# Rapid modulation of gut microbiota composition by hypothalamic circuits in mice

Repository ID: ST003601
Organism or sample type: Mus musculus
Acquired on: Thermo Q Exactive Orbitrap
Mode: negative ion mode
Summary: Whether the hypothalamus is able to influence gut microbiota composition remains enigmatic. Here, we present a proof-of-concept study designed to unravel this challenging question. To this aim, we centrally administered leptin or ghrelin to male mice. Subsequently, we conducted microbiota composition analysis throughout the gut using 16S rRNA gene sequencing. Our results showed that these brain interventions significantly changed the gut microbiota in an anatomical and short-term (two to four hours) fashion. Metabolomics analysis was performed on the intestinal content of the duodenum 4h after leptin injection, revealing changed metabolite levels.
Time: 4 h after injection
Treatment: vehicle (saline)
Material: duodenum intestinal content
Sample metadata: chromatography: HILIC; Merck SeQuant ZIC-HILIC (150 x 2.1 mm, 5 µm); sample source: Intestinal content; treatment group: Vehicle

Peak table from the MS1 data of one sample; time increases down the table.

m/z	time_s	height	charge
93.0087	1529	2.0e6	1
128.0367	1532	2.9e6	-
91.0044	1536	2.1e8	-
61.9883	1548	6.4e6	-
146.9673	1584	1.2e7	1
128.0367	1584	1.8e6	-
91.0015	1587	1.4e6	-
91.0045	1590	2.0e8	-
164.8372	1590	1.8e6	-
129.9771	1590	9.6e5	-
61.9883	1609	8.1e6	-
91.0044	1613	1.9e8	-
61.9884	1632	8.5e6	-
91.0015	1635	1.2e6	-
93.0087	1651	1.6e6	-
146.9673	1658	1.2e7	-
61.9883	1661	9.4e6	-
160.8433	1671	6.6e6	1
128.0367	1671	2.0e6	-
164.8372	1671	1.9e6	-
80.9753	1671	1.1e6	-
255.8223	1674	1.1e6	-
257.8194	1674	8.7e5	-
91.0014	1677	1.1e6	-
61.9883	1709	1.0e7	-
128.0367	1709	1.8e6	-
91.0044	1712	1.3e8	-
86.0002	1719	9.9e5	-
160.8433	1722	4.4e6	-
126.9373	1722	9.4e5	-
68.9958	1722	8.4e5	-
121.9456	1725	1.1e6	-
133.0156	1735	1.0e6	-
91.0045	1738	1.2e8	-
80.9753	1738	9.8e5	-
86.0002	1741	1.1e6	-
121.9455	1741	1.1e6	-
128.0367	1748	1.5e6	-
80.9753	1748	1.0e6	-
91.0045	1760	1.1e8	-
61.9883	1767	1.1e7	-
126.9373	1770	1.0e6	-
86.0002	1786	1.3e6	-
80.9754	1786	1.1e6	-
91.0045	1789	9.1e7	-
68.9959	1796	9.6e5	-
146.9673	1799	8.2e6	-
149.9957	1799	5.5e6	-
61.9883	1806	9.5e6	1
133.0156	1809	1.1e6	-
121.9454	1815	9.5e5	-
91.0044	1819	8.5e7	-
68.9959	1822	9.8e5	-
149.9957	1828	5.3e6	-
128.0367	1828	1.3e6	-
80.9753	1828	1.2e6	-
126.9373	1828	1.2e6	-
61.9884	1851	8.4e6	-
128.0367	1854	1.3e6	-
92.0077	1857	1.8e6	-
126.9372	1857	1.2e6	-
149.9957	1864	5.6e6	-
89.0252	1864	1.2e6	-
121.9454	1864	1.0e6	-
132.8692	1864	8.9e5	-
80.9753	1880	1.2e6	-
89.0251	1883	1.3e6	-
91.0044	1896	8.0e7	1
146.9672	1896	8.0e6	-
68.9958	1899	1.0e6	-
121.9454	1909	9.1e5	-
91.0044	1912	7.9e7	1
149.9957	1912	5.7e6	-
61.9883	1915	9.8e6	-
128.0366	1915	1.2e6	-
146.9672	1922	8.4e6	1
80.9753	1922	1.2e6	-
133.0155	1922	1.2e6	-
132.8691	1922	1.0e6	-
121.9454	1922	9.0e5	-
80.9753	1932	1.1e6	-
92.0077	1941	1.8e6	-
68.9958	1941	1.0e6	-
80.9753	1945	1.2e6	-
61.9883	1951	9.6e6	-
86.0001	1971	1.6e6	-
92.0077	1974	1.8e6	-
